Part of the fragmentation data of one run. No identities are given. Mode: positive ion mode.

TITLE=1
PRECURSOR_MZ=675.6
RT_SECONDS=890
513.4  2%
559.5  15%
560.5  4%
615.7  4%
617.6  15%
639.5  4%
657.6  100%
658.5  3%
675.6  3%
//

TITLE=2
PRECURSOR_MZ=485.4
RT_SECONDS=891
245.2  3%
271.1  3%
289.1  3%
321.4  2%
347.2  2%
365.3  3%
395.5  3%
399.3  6%
423.5  6%
425.4  3%
441.4  100%
443.9  15%
449.4  7%
461.9  3%
463.1  3%
467.4  16%
485.4  4%
//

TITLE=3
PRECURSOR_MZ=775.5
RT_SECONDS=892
391.3  17%
395.2  11%
409.2  6%
455.3  13%
557.2  13%
577.4  16%
578.6  8%
579.4  33%
591.3  17%
595.5  21%
713.6  6%
717.6  25%
727.6  100%
731.7  53%
739.4  20%
745.5  39%
757.6  35%
775.6  16%
//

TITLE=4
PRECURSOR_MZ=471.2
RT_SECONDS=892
177.1  4%
199.1  100%
205.1  11%
217.0  3%
263.1  2%
277.1  15%
295.2  67%
309.2  71%
425.3  8%
453.3  21%
//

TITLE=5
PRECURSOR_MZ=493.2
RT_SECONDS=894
227.1  11%
237.0  8%
239.1  15%
241.1  22%
255.1  7%
271.0  6%
283.1  4%
297.1  18%
299.0  8%
313.1  3%
403.2  4%
431.2  100%
475.1  19%
//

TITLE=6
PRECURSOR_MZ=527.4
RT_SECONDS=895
203.1  5%
279.3  3%
301.3  4%
347.2  100%
348.1  5%
363.2  17%
365.3  34%
377.4  3%
395.5  8%
413.5  7%
431.6  4%
449.5  12%
467.5  28%
469.4  8%
483.6  4%
485.9  13%
503.9  3%
509.5  42%
//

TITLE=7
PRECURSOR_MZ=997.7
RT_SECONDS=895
305.3  4%
365.3  10%
407.2  50%
408.3  4%
437.3  33%
467.3  68%
468.4  8%
493.3  3%
509.4  8%
527.3  100%
528.4  7%
835.7  77%
836.8  20%
923.7  23%
924.8  3%
967.6  6%
979.8  4%
997.7  61%
//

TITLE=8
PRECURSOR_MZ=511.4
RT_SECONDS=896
235.3  4%
255.0  4%
285.3  6%
361.5  6%
375.4  5%
379.3  11%
387.5  6%
393.4  8%
395.4  4%
397.5  16%
405.5  9%
415.5  20%
423.3  6%
433.4  100%
451.5  97%
469.5  4%
475.5  8%
493.4  84%
//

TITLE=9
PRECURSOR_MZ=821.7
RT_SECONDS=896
567.5  4%
585.5  6%
603.5  2%
641.6  3%
699.6  5%
717.6  6%
741.6  5%
759.7  52%
764.0  2%
777.7  83%
785.6  10%
803.6  100%
//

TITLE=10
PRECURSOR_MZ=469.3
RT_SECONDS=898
177.0  3%
197.3  2%
199.0  24%
255.3  4%
273.2  3%
275.2  3%
293.1  8%
307.4  2%
351.4  2%
377.4  3%
379.4  6%
381.4  3%
397.4  8%
405.5  3%
415.6  6%
423.4  5%
433.5  28%
451.4  100%
//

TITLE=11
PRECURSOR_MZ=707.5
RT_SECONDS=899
275.2  13%
347.2  37%
367.3  11%
383.4  14%
421.2  10%
453.4  19%
471.4  100%
472.3  11%
511.2  8%
527.4  10%
649.5  8%
663.4  16%
671.5  11%
677.5  41%
679.6  9%
689.5  61%
699.2  8%
707.5  9%
//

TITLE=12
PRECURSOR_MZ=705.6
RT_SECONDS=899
347.2  22%
363.2  4%
381.3  11%
451.1  4%
453.4  5%
471.2  35%
472.3  6%
543.4  4%
645.5  8%
647.5  4%
657.5  7%
661.2  6%
669.5  9%
675.4  82%
676.5  19%
677.6  6%
687.5  100%
688.4  29%
//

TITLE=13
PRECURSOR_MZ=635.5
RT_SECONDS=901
369.6  3%
377.4  4%
395.3  12%
413.4  25%
449.5  4%
467.4  11%
485.6  6%
545.5  92%
599.6  9%
617.6  100%
//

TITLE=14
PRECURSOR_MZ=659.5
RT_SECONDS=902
413.5  8%
431.5  12%
449.4  18%
467.5  10%
491.4  10%
509.4  14%
527.5  11%
543.5  5%
545.5  3%
569.3  3%
581.5  24%
599.6  46%
600.8  4%
601.7  9%
605.3  4%
623.6  23%
641.6  100%
659.5  6%
//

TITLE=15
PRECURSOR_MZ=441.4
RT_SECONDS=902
184.9  10%
203.0  76%
255.1  8%
261.1  71%
279.1  100%
280.2  5%
295.0  7%
309.3  5%
311.2  5%
366.8  8%
368.0  94%
369.1  7%
373.1  5%
381.3  6%
385.9  11%
397.2  16%
423.3  40%
432.1  10%
//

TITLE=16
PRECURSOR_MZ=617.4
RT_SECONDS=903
335.3  17%
345.4  13%
363.4  16%
377.5  18%
379.4  9%
391.5  17%
395.4  44%
413.5  45%
431.3  17%
449.5  55%
467.5  100%
485.0  12%
485.6  21%
527.6  25%
545.5  27%
555.5  11%
581.4  24%
599.6  65%
//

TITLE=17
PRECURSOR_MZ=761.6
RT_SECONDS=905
437.4  2%
447.3  5%
467.3  3%
525.5  41%
541.6  2%
543.6  61%
639.7  8%
657.6  18%
659.6  2%
675.6  7%
683.6  2%
685.6  5%
699.6  26%
701.6  8%
715.2  3%
717.6  59%
725.5  13%
743.6  100%
//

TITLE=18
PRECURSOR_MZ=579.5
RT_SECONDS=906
265.1  19%
276.1  29%
287.1  32%
375.6  21%
381.7  36%
382.3  26%
383.2  39%
489.1  19%
493.4  20%
507.5  19%
521.4  100%
531.5  75%
535.3  24%
549.4  20%
554.0  30%
561.4  78%
569.8  30%
573.3  46%
//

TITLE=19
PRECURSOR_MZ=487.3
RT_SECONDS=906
311.3  2%
370.8  3%
379.3  3%
395.2  3%
397.4  3%
429.0  3%
446.0  100%
451.5  14%
463.7  12%
469.5  18%
//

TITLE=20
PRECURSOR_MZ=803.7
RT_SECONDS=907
525.5  5%
566.6  2%
567.7  11%
585.6  88%
639.6  5%
641.4  6%
671.3  4%
681.5  4%
699.5  48%
717.6  10%
725.6  9%
741.7  9%
743.6  14%
759.7  100%
767.5  6%
785.7  63%
//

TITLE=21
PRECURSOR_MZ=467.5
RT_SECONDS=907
291.1  3%
305.2  4%
307.4  5%
351.3  5%
353.4  4%
359.3  5%
365.5  4%
377.4  12%
393.4  5%
395.4  11%
403.6  6%
405.5  4%
413.4  7%
421.4  8%
423.6  4%
431.5  33%
439.6  8%
449.5  100%
//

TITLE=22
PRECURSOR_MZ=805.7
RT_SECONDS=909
551.5  5%
569.6  5%
585.5  9%
586.7  13%
587.6  29%
641.5  4%
643.6  5%
683.7  12%
699.7  4%
701.0  7%
701.7  32%
719.7  9%
727.6  12%
743.6  24%
745.7  10%
761.5  100%
769.5  4%
787.6  92%
//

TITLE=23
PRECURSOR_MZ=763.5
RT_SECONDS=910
219.2  5%
395.5  10%
413.5  7%
431.4  24%
449.5  38%
467.6  17%
491.5  6%
509.6  20%
527.6  16%
659.7  10%
667.5  5%
685.6  15%
701.7  34%
703.6  100%
705.5  8%
719.7  45%
727.5  17%
745.6  100%
//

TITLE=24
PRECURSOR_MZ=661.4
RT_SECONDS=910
335.5  7%
377.3  4%
397.5  4%
415.5  13%
433.4  28%
451.4  26%
469.5  12%
475.5  6%
493.4  9%
499.3  5%
511.5  13%
529.6  12%
547.5  11%
583.6  8%
601.5  100%
602.6  4%
625.5  4%
643.5  15%
//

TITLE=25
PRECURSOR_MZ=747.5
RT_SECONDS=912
415.6  15%
433.5  21%
451.4  26%
469.4  27%
509.7  5%
511.6  11%
529.4  11%
615.6  5%
633.5  5%
643.7  15%
651.5  7%
669.7  25%
685.6  8%
686.8  7%
687.6  78%
689.6  5%
703.6  26%
729.6  100%
//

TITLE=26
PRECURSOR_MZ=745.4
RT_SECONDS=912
223.3  6%
307.2  6%
377.4  6%
413.5  15%
431.3  24%
449.4  47%
467.5  67%
509.5  23%
527.6  47%
623.4  7%
631.4  8%
641.6  17%
659.6  10%
667.6  46%
685.6  100%
701.6  56%
727.6  59%
745.8  13%
//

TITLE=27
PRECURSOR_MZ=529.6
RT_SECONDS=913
361.3  2%
367.4  3%
379.4  6%
393.5  2%
397.4  10%
415.5  13%
423.4  3%
433.5  22%
451.4  70%
469.5  100%
487.9  6%
493.4  20%
511.4  71%
//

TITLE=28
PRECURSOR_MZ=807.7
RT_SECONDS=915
570.6  6%
571.6  8%
588.6  5%
589.6  9%
627.6  11%
701.7  5%
702.6  5%
703.7  41%
721.7  6%
729.6  6%
745.6  15%
747.6  11%
761.7  5%
762.8  9%
763.6  100%
771.7  6%
787.5  6%
789.7  91%
//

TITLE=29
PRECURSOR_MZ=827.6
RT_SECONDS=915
601.7  17%
609.7  7%
629.7  3%
641.6  8%
643.6  17%
651.6  7%
659.6  41%
665.4  3%
681.6  3%
683.6  8%
701.6  100%
723.7  5%
725.5  3%
741.5  19%
783.4  9%
//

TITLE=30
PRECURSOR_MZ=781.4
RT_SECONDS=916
479.3  61%
515.3  14%
519.7  9%
527.4  12%
541.5  16%
597.0  10%
619.5  19%
637.8  21%
655.7  70%
659.6  29%
675.6  12%
695.6  100%
717.6  10%
721.0  14%
721.8  27%
735.7  59%
737.6  62%
763.7  19%
//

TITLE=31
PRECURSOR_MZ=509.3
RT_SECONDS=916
359.4  6%
375.5  7%
377.3  7%
385.3  5%
391.3  4%
393.5  6%
395.4  13%
403.4  14%
413.5  11%
421.5  8%
431.5  68%
449.4  94%
453.4  49%
463.4  14%
467.5  18%
473.2  11%
481.3  100%
491.5  49%
//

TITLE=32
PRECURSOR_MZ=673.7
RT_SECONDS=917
491.4  4%
509.6  6%
557.6  4%
597.5  4%
611.5  5%
612.6  5%
615.5  21%
625.5  14%
629.6  11%
630.6  4%
640.4  24%
641.6  6%
643.5  28%
644.6  7%
655.6  100%
656.6  25%
658.6  58%
659.6  12%
//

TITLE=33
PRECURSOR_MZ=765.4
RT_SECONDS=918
305.0  7%
362.0  8%
450.5  10%
451.5  9%
479.4  14%
511.5  17%
633.4  7%
679.6  15%
704.9  14%
705.6  40%
707.6  13%
719.6  7%
721.5  29%
729.0  13%
729.6  8%
735.5  12%
746.4  11%
747.6  100%
//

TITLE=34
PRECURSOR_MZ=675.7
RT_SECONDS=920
511.1  2%
525.5  2%
543.5  3%
559.4  23%
560.5  7%
569.6  7%
599.4  6%
614.7  3%
615.6  2%
617.5  29%
627.7  7%
631.6  5%
642.5  7%
645.7  8%
657.6  100%
658.6  4%
660.5  23%
675.6  12%
//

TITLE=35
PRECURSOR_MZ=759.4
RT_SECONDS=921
523.5  8%
541.5  100%
637.5  2%
655.7  16%
673.7  9%
697.7  20%
699.5  7%
701.3  3%
715.5  80%
741.5  54%
//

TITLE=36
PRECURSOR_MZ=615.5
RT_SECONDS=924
303.2  10%
321.4  13%
331.3  8%
333.3  10%
349.4  31%
367.4  23%
393.3  16%
407.3  9%
411.5  14%
429.4  12%
435.3  10%
447.4  47%
465.5  100%
483.5  63%
499.5  10%
543.4  14%
579.4  15%
597.4  58%
//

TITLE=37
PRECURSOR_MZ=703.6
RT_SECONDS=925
307.3  14%
363.4  13%
395.4  25%
403.3  13%
413.3  33%
431.5  44%
449.5  69%
467.4  54%
485.4  14%
541.3  16%
543.5  12%
571.5  15%
581.5  62%
613.6  35%
645.5  33%
659.6  85%
667.5  16%
685.5  100%
//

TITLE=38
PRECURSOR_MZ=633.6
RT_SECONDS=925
351.4  12%
375.3  21%
393.5  26%
405.7  10%
407.5  12%
411.4  37%
417.6  13%
429.4  48%
447.5  65%
453.5  12%
465.4  86%
471.3  12%
483.4  100%
501.5  78%
561.3  12%
575.3  13%
597.6  17%
615.5  93%
//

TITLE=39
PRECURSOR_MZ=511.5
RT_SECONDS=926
255.2  5%
285.3  7%
317.3  3%
349.3  4%
361.4  6%
363.4  4%
377.4  4%
379.4  17%
395.5  6%
397.4  19%
405.4  15%
415.6  20%
433.4  87%
451.3  100%
469.6  6%
475.5  8%
483.4  4%
493.4  94%
//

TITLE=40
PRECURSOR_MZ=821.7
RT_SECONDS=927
567.6  2%
585.5  5%
603.6  2%
699.6  3%
705.5  6%
717.5  5%
741.7  4%
759.7  61%
777.6  70%
785.6  6%
803.6  100%
//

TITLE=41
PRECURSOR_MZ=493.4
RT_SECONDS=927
237.2  2%
267.3  2%
307.4  4%
317.3  3%
335.4  4%
345.4  3%
347.4  3%
361.3  8%
377.3  2%
379.4  26%
387.4  4%
397.4  2%
405.4  3%
415.5  39%
433.4  100%
475.5  17%
//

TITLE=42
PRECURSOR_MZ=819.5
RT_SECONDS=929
451.5  2%
583.6  18%
601.5  39%
625.5  3%
643.5  5%
655.6  3%
657.4  5%
669.4  3%
673.2  2%
687.6  3%
697.4  2%
715.6  10%
739.5  2%
741.5  3%
757.5  47%
775.7  73%
783.5  16%
801.6  100%
//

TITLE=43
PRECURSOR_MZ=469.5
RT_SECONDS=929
255.2  4%
267.3  3%
289.1  6%
301.3  3%
329.4  3%
333.3  11%
347.2  9%
353.5  3%
361.4  3%
363.4  4%
379.4  7%
381.4  4%
395.4  3%
397.3  9%
415.4  7%
423.4  6%
433.5  35%
451.4  100%
//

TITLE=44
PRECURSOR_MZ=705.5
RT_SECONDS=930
275.0  4%
305.2  4%
347.2  40%
348.2  4%
365.2  7%
435.4  4%
451.4  9%
453.3  13%
469.3  23%
471.4  100%
472.4  12%
487.6  27%
525.4  7%
661.3  8%
669.6  6%
687.6  21%
690.3  6%
705.6  7%
//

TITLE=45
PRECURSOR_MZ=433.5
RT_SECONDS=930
223.3  6%
237.2  7%
271.1  7%
275.3  7%
289.3  7%
317.4  15%
331.3  12%
335.3  11%
343.3  6%
345.5  8%
347.3  5%
359.3  6%
363.4  11%
377.4  12%
387.4  12%
397.4  15%
405.4  10%
415.5  100%
//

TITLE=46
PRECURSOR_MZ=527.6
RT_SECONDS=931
265.3  3%
293.2  2%
347.3  3%
389.5  2%
393.3  2%
395.4  7%
403.4  2%
413.5  8%
421.4  4%
431.5  16%
441.4  2%
449.4  37%
465.6  3%
467.5  52%
469.4  6%
483.3  5%
491.6  10%
509.4  100%
//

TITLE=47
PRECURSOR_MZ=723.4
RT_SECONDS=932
219.0  3%
257.0  3%
293.4  5%
378.5  4%
379.5  5%
397.4  4%
415.5  3%
468.8  4%
525.4  4%
561.3  5%
615.7  5%
631.6  4%
632.7  10%
633.5  58%
661.7  6%
687.5  22%
703.7  5%
705.5  100%
//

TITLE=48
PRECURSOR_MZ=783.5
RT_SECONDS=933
395.2  5%
409.4  5%
519.6  5%
525.6  5%
549.4  7%
565.6  6%
607.5  7%
621.4  93%
639.6  21%
657.5  28%
663.4  5%
681.6  19%
697.6  100%
739.6  42%
753.7  10%
760.6  8%
761.7  21%
762.7  10%
//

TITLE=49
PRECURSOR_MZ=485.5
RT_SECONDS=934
228.9  3%
253.2  4%
271.2  3%
341.2  3%
351.4  3%
353.3  3%
377.4  7%
381.4  4%
391.4  5%
395.4  27%
409.4  6%
413.4  12%
431.5  11%
439.4  6%
441.5  9%
443.9  15%
449.6  43%
467.5  100%
//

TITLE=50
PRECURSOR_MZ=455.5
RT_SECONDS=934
176.9  3%
189.1  8%
199.0  100%
200.2  2%
217.2  4%
261.0  12%
279.1  69%
293.2  3%
436.8  5%
437.4  17%
//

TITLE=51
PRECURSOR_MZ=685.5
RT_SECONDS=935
307.4  6%
315.4  7%
343.2  7%
359.3  7%
377.4  15%
379.3  12%
431.5  23%
433.4  23%
449.5  47%
451.4  8%
467.4  33%
493.5  11%
511.4  18%
641.7  100%
649.4  19%
667.3  26%
670.6  10%
685.5  9%
//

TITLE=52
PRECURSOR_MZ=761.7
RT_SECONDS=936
507.6  5%
525.5  17%
543.5  38%
639.6  5%
657.6  9%
675.7  4%
699.7  30%
717.6  67%
743.5  100%
//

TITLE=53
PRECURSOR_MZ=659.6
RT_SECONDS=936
333.4  5%
351.3  5%
413.4  14%
431.5  18%
449.5  30%
467.6  10%
491.5  7%
497.4  5%
509.6  19%
527.5  13%
545.2  5%
563.5  6%
581.5  27%
587.6  8%
599.6  100%
601.6  10%
623.5  10%
641.6  77%
//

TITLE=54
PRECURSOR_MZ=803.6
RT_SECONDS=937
525.6  11%
567.6  9%
585.5  81%
681.6  9%
699.6  22%
717.7  3%
725.7  3%
741.5  28%
743.6  6%
759.6  100%
785.6  39%
//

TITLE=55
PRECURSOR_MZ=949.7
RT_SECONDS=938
671.5  2%
731.6  30%
845.8  12%
889.6  7%
905.7  100%
//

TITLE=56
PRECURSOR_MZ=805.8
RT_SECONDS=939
551.6  4%
569.6  7%
587.6  7%
683.6  9%
701.6  10%
727.6  4%
743.6  24%
745.7  3%
761.6  46%
787.6  100%
//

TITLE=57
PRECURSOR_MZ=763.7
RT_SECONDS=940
431.4  5%
449.6  4%
509.6  3%
527.6  16%
543.6  5%
544.5  8%
545.6  23%
659.6  12%
661.7  4%
677.8  5%
685.5  8%
701.7  48%
703.6  12%
705.7  4%
719.6  100%
727.5  4%
745.1  6%
745.7  78%
//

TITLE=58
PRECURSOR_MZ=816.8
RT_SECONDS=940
643.5  16%
651.5  4%
659.7  7%
701.7  40%
702.7  8%
723.6  5%
725.2  4%
761.6  46%
762.7  4%
769.7  4%
772.7  7%
783.6  23%
787.7  9%
794.8  12%
798.5  4%
804.7  4%
805.6  100%
806.7  19%
//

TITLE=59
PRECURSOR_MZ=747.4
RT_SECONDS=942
415.4  5%
433.4  15%
451.4  18%
469.5  37%
493.5  8%
511.0  6%
511.6  16%
528.6  5%
529.5  16%
642.6  5%
643.7  9%
685.6  11%
686.9  17%
687.5  100%
702.6  22%
703.7  24%
728.5  12%
729.6  34%
//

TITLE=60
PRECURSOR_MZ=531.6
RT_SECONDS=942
203.1  7%
351.4  100%
352.5  11%
369.4  12%
411.5  5%
435.6  3%
453.6  4%
471.3  3%
513.4  6%
//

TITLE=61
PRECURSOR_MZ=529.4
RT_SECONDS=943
227.4  2%
257.3  3%
285.2  2%
335.3  2%
345.3  3%
351.4  2%
361.5  3%
379.4  6%
397.3  10%
415.5  18%
423.5  2%
433.5  44%
451.4  71%
469.5  73%
475.5  3%
488.1  5%
493.4  28%
511.4  100%
//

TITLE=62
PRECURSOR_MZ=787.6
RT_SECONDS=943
491.5  5%
509.5  2%
551.5  11%
569.5  9%
623.6  8%
625.6  2%
665.7  4%
683.6  67%
701.6  11%
725.6  3%
727.5  17%
743.6  100%
769.6  17%
//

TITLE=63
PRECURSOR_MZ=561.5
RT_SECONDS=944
305.3  4%
338.5  3%
347.1  3%
365.2  100%
366.2  11%
399.1  4%
437.3  2%
465.5  4%
494.1  3%
517.5  2%
525.6  3%
531.6  2%
543.0  4%
543.6  11%
561.5  2%
//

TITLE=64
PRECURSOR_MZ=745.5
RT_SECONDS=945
413.5  4%
431.4  10%
449.4  6%
467.5  4%
491.6  3%
509.5  11%
527.6  18%
623.4  5%
641.7  38%
659.6  7%
667.6  10%
683.7  16%
685.6  34%
686.6  3%
701.6  100%
709.5  4%
727.6  47%
745.7  4%
//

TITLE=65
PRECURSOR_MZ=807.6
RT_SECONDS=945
571.6  3%
589.5  2%
685.6  8%
703.8  6%
729.5  4%
744.8  2%
745.7  18%
763.6  31%
787.6  3%
789.5  100%
//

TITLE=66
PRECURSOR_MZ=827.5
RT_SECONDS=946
601.5  8%
641.7  6%
643.5  28%
651.5  8%
659.6  21%
683.6  8%
701.0  5%
701.6  89%
709.2  4%
717.2  4%
723.6  16%
739.4  10%
741.4  27%
745.8  4%
761.6  4%
775.9  7%
783.5  100%
805.6  4%
//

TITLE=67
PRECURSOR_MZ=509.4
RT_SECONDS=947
329.4  4%
347.4  4%
349.4  4%
351.3  4%
375.5  4%
377.4  9%
391.3  5%
395.4  7%
403.4  12%
413.4  7%
431.5  54%
449.4  69%
453.5  58%
463.5  12%
467.5  13%
473.5  6%
481.3  100%
491.5  38%
//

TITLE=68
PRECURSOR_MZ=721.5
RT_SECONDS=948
375.3  3%
377.4  3%
395.4  8%
413.4  7%
431.5  11%
439.4  3%
449.4  24%
467.4  22%
485.4  11%
503.5  10%
559.6  2%
631.6  7%
660.7  4%
661.6  30%
663.5  2%
677.5  3%
685.4  7%
703.6  100%
//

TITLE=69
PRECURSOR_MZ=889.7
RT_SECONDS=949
525.6  13%
567.5  12%
585.6  100%
671.5  4%
723.5  5%
741.7  26%
759.6  10%
767.6  8%
783.6  10%
785.5  14%
801.7  44%
803.7  8%
811.6  9%
827.5  26%
829.6  11%
845.7  80%
853.7  7%
871.7  60%
//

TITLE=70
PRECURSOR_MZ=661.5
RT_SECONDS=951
359.5  3%
397.6  4%
405.5  2%
415.4  9%
433.4  23%
446.3  2%
451.4  14%
475.5  4%
493.4  10%
499.3  8%
511.5  6%
547.5  4%
583.7  6%
601.6  100%
624.6  2%
625.6  4%
631.8  2%
643.4  15%
//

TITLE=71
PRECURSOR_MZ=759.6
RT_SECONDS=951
483.5  8%
505.5  3%
523.5  6%
541.5  100%
637.6  5%
639.6  6%
655.7  20%
657.5  6%
673.6  2%
683.6  5%
697.6  23%
699.6  15%
701.6  12%
715.6  100%
741.5  36%
//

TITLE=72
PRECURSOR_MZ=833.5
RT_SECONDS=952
511.0  14%
567.5  15%
585.5  23%
636.5  30%
671.7  14%
711.8  16%
729.6  71%
747.7  18%
755.6  18%
771.6  14%
773.7  88%
775.5  22%
785.7  15%
789.5  100%
797.3  16%
803.5  29%
815.5  87%
833.8  28%
//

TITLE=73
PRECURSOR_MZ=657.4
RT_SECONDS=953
429.5  12%
493.6  21%
507.5  37%
523.5  35%
525.7  34%
541.5  56%
567.6  20%
585.7  12%
597.6  26%
599.5  34%
609.7  30%
613.6  16%
621.3  15%
625.4  35%
627.6  53%
639.7  86%
642.6  100%
657.6  64%
//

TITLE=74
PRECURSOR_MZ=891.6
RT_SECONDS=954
509.6  9%
527.4  6%
569.5  31%
587.6  26%
673.8  4%
683.5  4%
725.7  7%
743.7  28%
761.7  8%
785.6  25%
787.6  23%
803.7  67%
805.7  11%
829.6  31%
831.6  12%
847.6  100%
855.5  6%
873.7  39%
//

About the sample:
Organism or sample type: Actaea racemosa
Instrument: LTQ XL
Material: seed extract
Project: Analysis of botanicals and botanical supplements by LC-MS/MS-based molecular networking: approaches for annotating plant metabolites and authentication
